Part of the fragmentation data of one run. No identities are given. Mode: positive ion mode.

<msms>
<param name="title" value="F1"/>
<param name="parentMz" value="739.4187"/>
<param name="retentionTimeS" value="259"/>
<x>204.0808 232.1313 240.9970 283.0018 347.0027 348.1141 367.1249 371.0487 381.2035 382.2039 384.0850 441.1850 489.2451 506.1476 525.2871 526.0563 559.7280 560.5439 570.1857 622.0341 663.6576 685.1317</x>
<int>12.46 9.58 14.06 10.54 10.54 10.54 10.54 10.22 100.00 11.18 11.18 11.18 11.82 10.86 10.86 11.18 10.22 10.54 10.86 12.14 10.86 11.82</int>
</msms>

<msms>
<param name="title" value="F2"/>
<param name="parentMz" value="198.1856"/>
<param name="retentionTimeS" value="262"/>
<x>83.0870 87.0802 91.0645 95.0629 100.9423 111.0805 114.9745 116.9829 128.9658 131.9754 137.0521 139.0336 144.0593 148.9748 153.9838 156.9826 158.9629 159.9695 174.9729 178.9142 193.9289 198.1865</x>
<int>10.44 4.94 4.39 11.26 5.49 4.94 4.94 7.97 4.67 12.92 9.34 6.59 6.59 8.51 5.49 11.26 12.08 6.59 8.51 9.06 6.59 100.00</int>
</msms>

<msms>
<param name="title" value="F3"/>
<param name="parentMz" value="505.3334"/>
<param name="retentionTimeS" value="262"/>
<x>93.0671 94.0716 99.9876 124.0709 146.9660 195.9037 209.0643 259.2046 266.0019 286.0451 387.0431 395.3423 427.2252 437.1884 438.1609 457.3122 458.8623 467.1822 470.2904 487.2539 503.3185 505.3401</x>
<int>9.34 8.24 7.42 6.59 9.61 6.87 10.44 8.24 7.14 7.97 7.42 6.87 8.24 9.61 8.24 9.06 8.79 12.08 9.06 7.42 13.73 100.00</int>
</msms>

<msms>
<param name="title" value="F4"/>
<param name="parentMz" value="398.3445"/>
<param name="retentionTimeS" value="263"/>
<x>115.9595 116.9607 133.9715 247.9306 253.9617 269.9349 274.9373 291.1157 295.9800 315.1886 323.0978 332.9602 346.9944 356.9983 359.1267 359.2423 367.0057 371.9607 376.9999 378.0010 396.3241 398.3416</x>
<int>24.15 3.91 14.55 7.22 3.91 5.33 4.02 3.91 5.44 3.91 3.79 4.02 5.68 12.66 5.56 3.79 12.66 4.38 8.64 4.38 10.53 100.00</int>
</msms>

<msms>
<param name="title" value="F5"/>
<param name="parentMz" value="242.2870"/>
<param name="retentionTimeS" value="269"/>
<x>135.9984 155.0916 181.1611 184.2082 192.9614 203.0746 226.2207 240.1429 242.2870</x>
<int>5.40 8.45 10.14 9.46 5.74 9.12 14.18 7.43 100.00</int>
</msms>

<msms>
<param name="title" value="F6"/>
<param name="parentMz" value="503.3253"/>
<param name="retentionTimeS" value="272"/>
<x>151.0703 155.0832 167.0140 193.0079 207.0195 216.9569 239.1215 249.0851 292.8872 324.9988 334.0832 383.1089 409.9477 443.2187 444.3000 464.0413 464.4747 465.2219 470.3217 481.8903 501.0711 503.3182</x>
<int>11.00 10.36 8.74 9.06 10.03 8.42 9.71 12.62 8.42 8.74 8.09 10.36 8.09 9.06 8.42 10.68 8.09 9.39 9.71 11.65 9.71 100.00</int>
</msms>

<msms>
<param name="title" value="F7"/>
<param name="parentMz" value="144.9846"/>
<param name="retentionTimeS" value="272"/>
<x>84.9590 103.9585 121.9657 122.0166 122.9716 123.9652 126.9594 127.0973 131.9231 131.9606 133.9627 139.9778 144.9839</x>
<int>2.58 2.38 100.00 2.09 3.97 2.58 3.38 3.08 2.88 33.06 2.19 2.68 31.79</int>
</msms>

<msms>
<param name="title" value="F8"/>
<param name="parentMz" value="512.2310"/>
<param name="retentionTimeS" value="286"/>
<x>238.0325 305.1066 389.1889 407.1847 409.2319 425.1983 426.2035 427.2022 443.2120 444.1391 444.2187 445.2278 453.1847 461.2194 462.2268 463.2265 471.2055 489.2172 490.2219 491.2330 507.2220 510.3080</x>
<int>2.57 3.40 4.98 8.08 3.02 42.38 7.86 5.66 60.25 3.40 9.67 2.79 3.10 100.00 23.72 8.46 5.51 55.37 13.98 6.72 3.40 3.85</int>
</msms>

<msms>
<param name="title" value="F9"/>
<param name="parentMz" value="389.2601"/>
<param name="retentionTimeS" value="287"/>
<x>97.0645 109.0643 123.0800 145.1013 159.1168 163.1115 199.1497 209.1318 211.1479 227.1437 305.2256 311.2017 323.2366 324.2404 333.2220 351.2328 352.2357 369.2428 370.2451 371.2489 387.2531 389.2590</x>
<int>14.47 8.56 6.27 5.00 4.14 3.49 7.10 3.64 3.81 3.90 5.24 3.66 41.60 11.99 7.70 27.51 7.74 100.00 35.08 7.75 67.92 4.61</int>
</msms>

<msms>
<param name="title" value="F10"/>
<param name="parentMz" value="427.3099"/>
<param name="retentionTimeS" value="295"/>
<x>89.0588 133.0860 171.1380 172.1405 177.1124 209.1289 409.2793 410.2848 427.3158</x>
<int>2.57 3.87 100.00 17.70 2.76 2.53 18.62 5.40 3.68</int>
</msms>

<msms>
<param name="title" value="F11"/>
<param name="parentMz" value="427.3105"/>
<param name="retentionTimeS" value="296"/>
<x>89.0590 171.1384 172.1423 173.1448 177.1110 409.2778 410.2874</x>
<int>2.82 100.00 11.31 3.00 2.01 13.10 4.94</int>
</msms>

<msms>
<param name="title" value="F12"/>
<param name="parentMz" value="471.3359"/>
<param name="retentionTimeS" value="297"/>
<x>133.0851 171.1380 172.1407 453.3077 454.3089</x>
<int>3.88 100.00 7.76 14.55 3.51</int>
</msms>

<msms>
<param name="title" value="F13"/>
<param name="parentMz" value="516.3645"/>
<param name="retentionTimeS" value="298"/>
<x>89.0588 133.0851 171.1383 172.1424 177.1091 303.2204 497.3326 498.3328 499.3377 514.3583</x>
<int>4.84 3.51 100.00 12.27 2.42 2.50 22.92 6.43 2.11 19.07</int>
</msms>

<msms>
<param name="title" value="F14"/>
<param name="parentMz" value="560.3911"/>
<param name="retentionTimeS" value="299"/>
<x>89.0581 133.0853 171.1386 172.1416 177.1111 419.2272 541.3589 542.3607 558.3854 560.3911</x>
<int>6.14 4.53 100.00 9.66 2.75 2.37 17.49 4.23 36.45 3.68</int>
</msms>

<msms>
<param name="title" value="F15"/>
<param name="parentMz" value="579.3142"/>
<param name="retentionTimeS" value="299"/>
<x>95.0828 99.0443 171.1413 221.1369 237.9726 258.1323 261.0824 263.0358 344.9574 347.0166 391.2061 401.2944 407.1959 409.1736 479.4860 482.6651 492.0471 513.1532 539.2596 547.2549 576.3287 579.3177</x>
<int>6.94 6.38 5.25 4.69 5.44 6.76 5.44 4.88 6.57 6.57 6.19 6.19 5.63 9.57 6.38 5.07 4.88 5.82 5.25 4.88 6.19 100.00</int>
</msms>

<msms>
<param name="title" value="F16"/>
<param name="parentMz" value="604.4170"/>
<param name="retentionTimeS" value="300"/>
<x>89.0583 133.0850 171.1380 172.1415 177.1137 463.2498 585.3834 586.3914 602.4121 604.4230</x>
<int>5.00 4.82 100.00 10.77 3.67 2.69 19.85 5.08 55.42 4.29</int>
</msms>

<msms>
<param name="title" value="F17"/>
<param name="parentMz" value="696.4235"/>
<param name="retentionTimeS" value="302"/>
<x>551.3026 692.4659 696.4231</x>
<int>2.91 1.53 100.00</int>
</msms>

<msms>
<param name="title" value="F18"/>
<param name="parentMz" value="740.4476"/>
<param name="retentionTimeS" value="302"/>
<x>166.9830 171.1375 281.1705 391.4807 397.1706 574.6136 595.3071 626.8272 714.4307 719.9041 736.4933 737.3727 740.4487</x>
<int>1.64 1.79 1.74 1.50 1.50 1.50 2.30 1.55 2.11 2.16 2.11 1.60 100.00</int>
</msms>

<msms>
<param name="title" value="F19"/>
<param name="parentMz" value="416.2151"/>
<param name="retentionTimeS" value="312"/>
<x>91.0552 107.0848 111.0648 117.0636 119.0849 120.0884 121.0949 133.0643 135.0820 136.0813 159.1159 357.1613 372.2137 389.1826 391.1472</x>
<int>2.03 2.85 2.31 4.56 100.00 13.78 5.43 6.15 17.72 2.58 2.42 2.03 2.80 3.51 8.56</int>
</msms>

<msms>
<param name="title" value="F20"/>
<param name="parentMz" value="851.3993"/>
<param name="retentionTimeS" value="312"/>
<x>89.0588 119.0830 213.1192 233.0834 235.0317 263.0822 415.2165 416.2122 417.2267 435.9914 437.0965 437.1919 438.1992 439.2009 461.1634 611.7752 629.0356 693.0565 795.9996 810.2241 812.4776 848.3044</x>
<int>3.48 9.48 4.95 3.06 3.69 4.11 4.11 7.69 4.53 3.37 3.58 100.00 20.13 11.17 3.27 3.37 4.00 3.48 3.16 3.37 3.79 4.00</int>
</msms>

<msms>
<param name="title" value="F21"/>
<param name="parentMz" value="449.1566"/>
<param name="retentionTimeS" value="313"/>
<x>189.0362 199.0148 200.9631 202.9764 363.0563 367.1003 368.0810 369.1458 387.1516 405.1624 408.0883 408.1314 421.1317 426.1410 427.0793 427.1420 428.1803 430.1797 442.1530 444.1508 444.1927 449.1516</x>
<int>11.83 13.81 12.67 12.67 16.91 19.15 12.40 14.65 17.47 13.53 12.67 17.47 56.88 100.00 12.12 24.51 18.31 15.77 21.13 90.14 12.12 14.37</int>
</msms>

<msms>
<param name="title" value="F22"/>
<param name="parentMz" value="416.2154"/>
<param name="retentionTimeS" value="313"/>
<x>83.0464 117.0697 119.0855 120.0883 129.0521 135.0818 160.1212 201.1262 221.1579 227.2006 281.1365 334.1088 341.1952 357.1425 364.1330 373.1273 388.3633 391.1547 392.9595 400.1483 402.7211 416.2124</x>
<int>2.21 4.05 100.00 23.58 3.68 16.94 2.28 2.28 2.28 2.58 4.94 3.54 4.42 3.02 2.43 4.28 3.54 4.79 2.06 2.21 2.28 4.20</int>
</msms>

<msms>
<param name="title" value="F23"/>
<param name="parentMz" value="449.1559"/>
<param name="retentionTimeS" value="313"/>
<x>125.1021 199.0213 305.2117 313.0178 365.0792 383.0889 403.1239 405.1600 406.1683 408.1166 416.1367 421.1348 424.1407 425.1353 426.1415 427.1401 427.4445 428.1512 442.1506 444.1508 445.1197 445.1522</x>
<int>5.40 12.54 5.40 7.25 5.40 14.50 12.41 11.30 7.98 6.88 5.65 36.99 9.58 8.84 100.00 17.57 6.51 11.05 9.34 80.32 5.53 16.96</int>
</msms>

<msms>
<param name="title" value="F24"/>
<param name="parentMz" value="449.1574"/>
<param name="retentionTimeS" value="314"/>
<x>121.1011 210.0429 222.9797 325.0411 367.1059 369.1390 383.0975 385.1096 387.1501 401.1067 403.1298 405.1608 408.1294 421.1336 422.1373 423.1680 426.1393 427.1415 428.1505 442.1458 444.1506 445.1464</x>
<int>8.67 8.22 8.22 8.22 15.33 8.45 30.44 10.44 10.44 10.22 19.34 8.67 27.10 45.12 12.89 9.56 89.79 29.57 13.11 9.33 100.00 25.12</int>
</msms>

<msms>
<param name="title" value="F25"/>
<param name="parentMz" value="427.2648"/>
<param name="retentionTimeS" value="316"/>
<x>98.9851 155.0161 173.0262 216.0664 227.2074 230.2186 254.2511 255.2482 285.2423 286.2151 286.2487 287.2507 337.0905 365.2045 366.2193 383.0910 403.6757 405.1614 408.2544 412.3374 421.1310 427.2668</x>
<int>3.31 2.61 5.49 5.23 2.87 3.40 8.62 4.01 100.00 4.01 30.49 4.18 3.05 4.10 4.88 3.14 2.61 2.70 13.76 2.79 2.96 13.59</int>
</msms>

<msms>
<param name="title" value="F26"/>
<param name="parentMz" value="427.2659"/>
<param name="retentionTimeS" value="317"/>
<x>95.0776 106.0002 110.1046 154.9853 155.0096 216.0590 254.2494 285.2421 286.2452 287.2567 335.1576 355.1286 365.1086 365.2182 405.9254 408.2507 409.2571 427.2687</x>
<int>2.83 2.02 2.29 2.09 3.17 2.09 6.88 100.00 19.08 3.03 2.02 2.16 2.16 5.19 2.02 12.82 5.93 19.42</int>
</msms>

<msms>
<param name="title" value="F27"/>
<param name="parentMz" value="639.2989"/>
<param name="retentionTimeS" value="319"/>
<x>121.1016 199.1511 204.8927 205.0123 207.1114 209.1310 294.1452 322.2625 426.7518 459.2419 461.2171 480.3088 517.3115 519.2672 555.2943 562.5774 564.8032 579.2717 595.3271 604.2124 619.0233 639.3041</x>
<int>14.67 20.65 8.98 8.69 8.69 8.69 9.58 12.27 14.97 10.78 12.57 14.37 8.98 21.25 11.68 11.08 10.48 19.46 12.27 9.88 9.28 100.00</int>
</msms>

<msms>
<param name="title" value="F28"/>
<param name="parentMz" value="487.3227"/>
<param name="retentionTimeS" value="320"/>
<x>143.0892 147.1139 164.9595 193.9669 199.0221 219.0091 323.0144 331.0278 349.0379 363.1310 383.0947 403.1208 408.1306 421.1377 422.1355 426.1461 436.0283 440.1783 444.1524 449.1605 481.1443 487.3260</x>
<int>7.79 12.99 7.57 9.52 6.93 7.14 9.52 6.93 13.64 7.79 16.46 12.77 7.57 26.61 8.01 63.43 7.14 7.36 78.81 24.89 6.71 100.00</int>
</msms>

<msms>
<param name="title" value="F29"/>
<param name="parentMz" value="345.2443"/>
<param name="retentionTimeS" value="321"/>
<x>83.0460 97.0629 99.0419 107.0822 123.0793 124.1141 135.1205 179.1526 226.1375 227.2055 249.2558 262.9020 263.1936 268.0643 275.1203 281.2291 287.1183 314.9923 325.2574 327.2791 328.2052 345.2450</x>
<int>7.24 5.36 8.85 5.63 4.82 8.04 7.51 9.92 5.63 5.90 5.09 7.51 5.36 6.97 8.85 9.92 9.11 6.17 14.48 6.17 9.65 100.00</int>
</msms>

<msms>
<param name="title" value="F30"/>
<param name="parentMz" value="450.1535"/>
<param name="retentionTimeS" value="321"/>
<x>176.9999 189.0386 240.9617 297.9972 305.0104 351.1330 365.0816 367.1043 383.1021 388.1580 403.1154 406.1667 408.1279 421.1303 424.1430 426.1416 427.1398 428.1415 428.1711 444.1492 444.2036 445.1602</x>
<int>13.65 15.87 20.95 13.01 15.23 33.01 15.87 21.58 50.78 13.33 22.85 18.41 18.09 32.06 17.14 100.00 27.29 16.19 22.22 74.27 13.33 22.85</int>
</msms>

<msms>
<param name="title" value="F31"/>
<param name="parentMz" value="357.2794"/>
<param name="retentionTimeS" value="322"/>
<x>95.0862 97.0649 133.1011 136.1209 145.1023 149.1031 149.1305 161.1301 163.1492 165.1315 175.1110 175.1375 189.1675 201.1662 215.1844 235.1709 247.1736 275.2027 287.2001 321.2206 321.2521 357.2812</x>
<int>16.38 9.20 11.78 14.37 16.09 9.20 19.25 22.13 9.77 10.92 10.06 13.79 14.07 13.22 13.22 17.81 9.20 20.69 9.20 9.48 16.96 100.00</int>
</msms>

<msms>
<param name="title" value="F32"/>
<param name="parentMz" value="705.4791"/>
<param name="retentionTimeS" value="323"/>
<x>80.0527 163.1466 192.0646 221.1481 239.1953 247.1723 257.0031 261.1842 269.1903 275.2129 276.1582 339.2722 343.2170 356.6805 357.2808 358.2787 375.3001 416.2954 657.3685 701.7542 703.2645 703.4078</x>
<int>4.11 5.01 3.98 5.26 5.14 4.62 4.88 6.55 6.42 5.01 4.49 13.48 4.75 6.42 100.00 26.20 16.69 4.62 4.24 4.62 4.36 4.11</int>
</msms>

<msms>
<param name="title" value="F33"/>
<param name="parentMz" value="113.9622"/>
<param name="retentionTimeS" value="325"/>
<x>90.9472 91.0047 96.0107 100.9404 102.0076 108.9557 113.9632</x>
<int>44.80 3.20 4.67 3.47 4.53 4.00 100.00</int>
</msms>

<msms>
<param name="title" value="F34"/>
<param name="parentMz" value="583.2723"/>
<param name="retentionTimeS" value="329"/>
<x>127.1492 165.1590 171.1317 197.1550 223.1549 252.1919 265.1645 344.1870 371.1601 376.0264 401.2232 403.1988 407.2953 463.2323 464.2490 523.0598 523.2449 525.2752 532.6107 580.2869 581.2932 583.2758</x>
<int>5.35 5.52 6.02 5.85 7.19 6.69 5.52 8.03 6.85 5.85 6.52 8.36 5.85 16.72 8.20 5.52 15.88 7.36 5.85 8.36 54.00 100.00</int>
</msms>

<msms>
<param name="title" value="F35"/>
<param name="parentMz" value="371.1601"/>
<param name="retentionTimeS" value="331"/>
<x>97.0691 121.0633 123.0815 135.1138 147.0836 147.0986 198.1666 203.0365 207.1480 215.1861 249.9305 311.0364 327.9595 337.2213 337.7425 339.0025 346.2062 349.0055 351.2289 355.2555 369.2191 371.1637</x>
<int>13.79 13.79 10.69 11.72 15.86 14.83 14.48 15.17 11.38 14.83 10.35 10.35 9.66 11.38 11.38 21.37 18.62 10.35 23.11 10.35 12.07 100.00</int>
</msms>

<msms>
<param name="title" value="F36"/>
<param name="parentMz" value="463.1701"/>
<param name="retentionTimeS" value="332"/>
<x>162.9803 166.9802 171.0641 178.9765 342.0510 379.1112 381.1253 393.0968 395.0980 397.1151 398.1113 399.1242 417.1380 419.1825 422.1461 435.1493 436.1500 440.1545 440.4333 441.1571 458.1671 459.1717</x>
<int>10.14 11.23 9.86 10.41 10.14 10.96 12.88 12.33 15.06 13.98 12.05 22.74 44.38 10.69 21.09 57.81 10.69 100.00 10.69 12.88 78.08 27.39</int>
</msms>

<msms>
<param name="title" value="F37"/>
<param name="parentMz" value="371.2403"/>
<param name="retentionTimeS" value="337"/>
<x>89.0590 133.0842 146.0929 153.0725 157.1604 185.0317 188.1516 199.1681 203.1012 210.1347 230.9277 249.1815 255.9759 265.2171 280.7697 284.0774 297.9991 323.1329 328.2033 330.1955 352.2496 371.2415</x>
<int>1.62 2.20 2.14 1.62 1.69 2.66 1.69 4.80 1.69 1.75 1.95 1.82 1.95 1.75 1.69 1.95 1.75 1.88 3.96 2.20 1.75 100.00</int>
</msms>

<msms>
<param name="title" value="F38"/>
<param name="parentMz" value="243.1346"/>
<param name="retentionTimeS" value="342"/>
<x>83.0479 85.1016 93.0694 123.1173 214.2156 243.1353</x>
<int>20.00 24.00 26.39 16.00 19.20 100.00</int>
</msms>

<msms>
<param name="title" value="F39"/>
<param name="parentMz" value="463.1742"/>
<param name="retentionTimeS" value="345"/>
<x>154.0740 325.2715 363.7612 381.1161 395.0964 399.1351 415.1825 417.1410 419.1885 422.1556 433.1692 435.1525 436.1536 437.1982 438.1608 439.1653 440.1519 441.1624 442.1541 458.1658 459.1648 460.1680</x>
<int>13.31 100.00 14.67 22.86 17.75 16.38 31.40 26.61 29.35 15.36 27.64 47.44 21.84 13.65 19.80 17.41 75.78 34.81 18.43 79.54 27.98 12.96</int>
</msms>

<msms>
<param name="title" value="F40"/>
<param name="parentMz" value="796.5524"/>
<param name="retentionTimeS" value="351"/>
<x>89.0607 141.0930 145.1042 171.1403 197.1240 207.0092 337.6793 393.1209 433.2360 454.2889 456.1425 489.1617 495.3323 545.3258 648.9949 664.3715 688.1898 721.3863 729.9609 749.4489 794.3952 796.5473</x>
<int>4.15 3.47 4.82 7.73 5.49 3.70 3.92 3.81 3.14 3.47 3.36 3.36 3.14 3.14 3.25 3.70 3.36 3.03 3.70 3.47 4.82 100.00</int>
</msms>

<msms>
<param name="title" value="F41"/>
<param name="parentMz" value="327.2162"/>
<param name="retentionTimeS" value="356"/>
<x>77.0048 80.9511 95.0168 133.0777 133.1016 161.1328 235.1999 287.0346 303.0150 313.2126 325.2766 327.2149</x>
<int>11.60 8.70 6.09 8.70 7.54 8.70 6.67 5.51 9.28 6.09 6.38 100.00</int>
</msms>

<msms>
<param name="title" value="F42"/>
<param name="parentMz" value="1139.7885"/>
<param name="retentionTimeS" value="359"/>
<x>373.2754 374.2769 395.2560 396.2596 397.2628 413.2692 414.2681 765.0166 767.5213 768.5281 769.5279</x>
<int>6.93 2.30 100.00 24.67 4.30 24.56 6.57 2.13 51.17 20.63 5.93</int>
</msms>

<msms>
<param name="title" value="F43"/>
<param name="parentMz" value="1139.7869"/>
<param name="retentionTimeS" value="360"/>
<x>373.2729 374.2889 395.2571 396.2595 397.2651 413.2671 414.2719 436.2922 445.2013 767.4456 767.5228 768.5262 769.5229</x>
<int>6.45 2.38 100.00 25.46 3.61 24.34 6.10 2.29 2.43 2.76 38.38 25.49 6.34</int>
</msms>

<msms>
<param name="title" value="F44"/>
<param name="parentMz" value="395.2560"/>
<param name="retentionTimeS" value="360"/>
<x>96.0427 99.0444 118.0728 123.0834 123.1151 140.9648 151.9762 167.0662 225.2251 231.1775 240.2398 245.1821 333.2001 370.0030 379.3085 391.0811 393.2316 395.2595</x>
<int>6.25 7.64 6.60 12.15 9.03 6.60 10.07 10.42 7.29 7.29 7.64 7.29 5.55 6.25 6.25 7.29 29.86 100.00</int>
</msms>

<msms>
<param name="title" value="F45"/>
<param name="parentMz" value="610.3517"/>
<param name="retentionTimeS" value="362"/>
<x>89.0608 121.0981 131.0863 170.0939 171.1239 176.1364 210.1208 229.1944 261.1360 311.6785 429.2645 430.2506 463.2182 477.0549 491.2483 492.2527 551.2913 560.6581 584.1016 602.3672 607.3262 608.2445</x>
<int>39.42 23.56 23.56 17.31 23.07 38.94 37.96 21.16 26.91 17.78 20.67 16.34 16.34 15.87 36.53 21.16 100.00 15.87 16.34 21.63 20.18 16.34</int>
</msms>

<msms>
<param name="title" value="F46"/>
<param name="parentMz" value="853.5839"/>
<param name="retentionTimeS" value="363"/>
<x>89.0595 133.0971 177.1131 178.1234 225.1529 232.1411 233.1737 327.8790 347.0934 356.8966 451.2311 614.2919 635.0521 648.1464 714.8974 755.0424 793.3750 814.3322 849.5695 849.6313 851.5352 853.5905</x>
<int>4.43 5.54 4.02 4.43 4.43 6.09 4.71 4.16 4.71 4.16 4.71 5.12 5.82 4.29 6.37 5.54 7.06 4.57 6.09 9.14 4.29 100.00</int>
</msms>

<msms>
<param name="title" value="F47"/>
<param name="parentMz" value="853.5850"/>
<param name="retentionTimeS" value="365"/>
<x>89.0613 121.0529 162.9877 286.1452 385.1764 431.0362 435.8319 444.0667 518.8568 590.9931 681.4542 692.7669 729.8300 784.4155 785.2750 791.9355 804.4553 817.2736 824.5247 850.5666 851.3004 853.5911</x>
<int>3.23 2.28 2.13 2.13 3.67 2.06 2.20 2.13 2.42 2.28 2.13 2.79 3.82 2.13 2.28 3.67 2.35 2.42 2.57 2.50 2.86 100.00</int>
</msms>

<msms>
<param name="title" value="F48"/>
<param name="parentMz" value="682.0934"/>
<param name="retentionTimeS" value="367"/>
<x>89.0607 121.0652 133.0880 163.1128 177.1074 188.1036 210.1160 221.1342 227.1975 291.2350 302.1793 321.1918 435.2204 495.2661 660.3921 671.9029 676.0797 679.4254 679.4655 680.0899 680.4421 682.0898</x>
<int>52.49 39.45 64.55 30.05 36.33 45.29 25.12 27.34 24.66 29.15 19.29 24.66 20.18 21.52 23.77 22.88 24.66 35.86 31.84 28.25 71.73 100.00</int>
</msms>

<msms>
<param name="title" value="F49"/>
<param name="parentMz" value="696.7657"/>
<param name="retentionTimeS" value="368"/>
<x>87.0409 89.0595 133.0841 166.0916 210.1205 221.1384 227.2051 232.1275 254.1479 291.2352 323.8446 333.2252 355.2473 407.1940 451.2307 493.9626 495.2543 637.3178 690.7477 694.7721 695.1013 696.7650</x>
<int>18.74 46.85 73.97 15.45 15.45 24.82 18.74 25.58 16.46 26.59 19.51 14.69 19.24 14.94 26.08 17.98 21.02 22.03 16.97 50.13 44.32 100.00</int>
</msms>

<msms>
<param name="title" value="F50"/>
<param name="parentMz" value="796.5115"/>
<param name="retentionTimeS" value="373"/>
<x>227.1997 228.2056 595.3272 792.5497 793.4801 793.9796 794.4813 794.9848 796.5111</x>
<int>2.06 1.74 2.37 1.93 8.95 9.15 5.70 1.32 100.00</int>
</msms>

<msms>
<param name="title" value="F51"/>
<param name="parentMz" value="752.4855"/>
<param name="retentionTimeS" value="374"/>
<x>227.2012 228.2040 551.3032 749.4501 749.9537 750.4582 752.4855</x>
<int>1.68 1.30 2.94 6.40 6.19 2.66 100.00</int>
</msms>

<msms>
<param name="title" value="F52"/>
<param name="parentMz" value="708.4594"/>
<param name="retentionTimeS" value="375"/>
<x>507.2771 705.4227 705.9248 706.4294 708.4597</x>
<int>2.42 4.61 4.27 1.95 100.00</int>
</msms>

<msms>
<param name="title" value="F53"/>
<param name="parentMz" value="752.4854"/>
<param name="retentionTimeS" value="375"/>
<x>227.1998 551.3057 749.4514 749.9568 750.4482 752.4858</x>
<int>2.22 2.84 3.59 3.02 1.73 100.00</int>
</msms>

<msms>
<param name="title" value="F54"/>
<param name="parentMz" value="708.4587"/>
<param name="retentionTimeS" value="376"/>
<x>227.2000 228.2029 507.2759 705.4258 705.9264 706.4247 708.4599</x>
<int>1.52 1.38 2.95 3.28 2.55 1.81 100.00</int>
</msms>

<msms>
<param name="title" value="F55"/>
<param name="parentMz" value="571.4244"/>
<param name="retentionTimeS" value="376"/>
<x>89.0595 133.0859 177.1127 227.2011 228.2044 553.3942 554.3985 571.4253</x>
<int>3.60 3.94 2.85 100.00 14.33 18.10 4.94 9.73</int>
</msms>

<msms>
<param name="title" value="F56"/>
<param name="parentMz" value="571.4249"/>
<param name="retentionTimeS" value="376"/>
<x>89.0595 133.0861 227.2011 228.2044 553.3951 554.3983 571.4250</x>
<int>4.93 3.59 100.00 16.46 14.58 4.19 9.49</int>
</msms>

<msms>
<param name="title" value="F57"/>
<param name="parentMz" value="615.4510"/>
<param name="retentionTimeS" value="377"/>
<x>89.0598 133.0857 177.1111 227.2010 228.2051 229.2066 419.2248 597.4214 598.4245 615.4509</x>
<int>4.74 5.26 2.46 100.00 16.05 2.05 2.44 14.86 4.21 15.71</int>
</msms>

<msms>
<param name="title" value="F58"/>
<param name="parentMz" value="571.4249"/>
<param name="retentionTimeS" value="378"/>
<x>89.0588 133.0856 177.1122 227.2009 228.2037 553.3950 554.4016 571.4228</x>
<int>4.82 4.68 2.19 100.00 16.56 14.81 5.23 11.25</int>
</msms>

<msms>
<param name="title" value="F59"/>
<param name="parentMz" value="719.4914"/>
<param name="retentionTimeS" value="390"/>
<x>87.0452 89.0585 133.0832 133.1025 239.7463 241.2166 247.2032 254.1520 291.2265 336.8734 403.2885 531.8763 600.4269 603.3616 641.3985 677.4717 702.7756 717.1836 717.2243 717.4713 717.9612 719.4982</x>
<int>9.06 8.71 7.84 6.27 5.58 8.19 9.41 6.27 5.92 6.79 5.58 6.10 8.01 8.36 6.62 8.89 7.84 6.45 5.58 61.67 7.67 100.00</int>
</msms>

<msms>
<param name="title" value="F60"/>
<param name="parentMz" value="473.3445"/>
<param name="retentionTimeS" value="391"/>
<x>98.9512 99.0802 123.1169 128.9578 173.0962 175.1301 192.1001 232.1351 234.0360 234.1738 251.0439 257.2288 260.1387 271.0089 311.2046 335.2630 363.1726 389.2660 419.2404 424.3198 470.2889 473.3447</x>
<int>7.87 7.31 8.99 8.99 6.74 11.52 6.74 7.87 7.31 7.59 28.10 7.03 11.24 7.31 11.24 9.83 19.95 7.87 15.73 7.59 10.96 100.00</int>
</msms>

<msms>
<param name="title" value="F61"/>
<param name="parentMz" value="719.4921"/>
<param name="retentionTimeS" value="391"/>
<x>103.0709 122.0684 133.0856 135.1205 146.0976 185.1398 199.1302 257.1681 381.1812 484.3132 489.2550 603.3884 660.8128 663.3792 676.4905 677.4595 708.6809 715.0288 716.9625 717.4041 717.4755 719.4881</x>
<int>8.11 11.46 16.47 8.83 8.83 10.02 12.89 8.59 11.69 9.78 9.07 9.07 12.89 8.11 8.11 10.74 8.59 8.59 18.37 12.17 87.84 100.00</int>
</msms>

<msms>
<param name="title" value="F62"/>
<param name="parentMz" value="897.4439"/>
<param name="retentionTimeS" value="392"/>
<x>119.0880 147.1196 155.0790 189.1599 537.3184 597.3815 637.7393 655.3839 657.3625 686.3489 693.9737 717.3848 836.4584 837.4164 838.4324 893.4832 893.6130 894.4474 895.4542 895.5422 895.5867 897.4514</x>
<int>10.58 6.88 7.41 5.82 9.34 6.35 6.52 8.29 20.46 6.17 6.70 7.59 8.11 16.22 10.58 13.05 8.64 10.76 35.99 9.34 13.57 100.00</int>
</msms>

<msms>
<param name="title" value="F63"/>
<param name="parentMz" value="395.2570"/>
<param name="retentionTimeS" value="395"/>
<x>85.1017 89.0561 133.0861 135.0799 161.1363 163.0943 171.0893 197.0843 236.9108 251.1135 255.9019 272.2395 289.2228 309.1653 334.2759 352.1590 370.2066 370.9741 377.3245 380.3054 393.2106 395.2536</x>
<int>5.58 4.71 8.20 5.06 5.58 4.71 5.41 5.58 3.32 3.67 4.19 5.06 3.84 4.54 3.67 5.58 4.01 3.67 3.32 3.32 11.69 100.00</int>
</msms>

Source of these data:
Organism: Homo sapiens
Acquired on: maXis impact HD
Method: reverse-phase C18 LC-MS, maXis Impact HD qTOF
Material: stool (fecal swab)
Extract: 90% ethanol-water
Study: American Gut Phase 1 - Metabolomics
MassIVE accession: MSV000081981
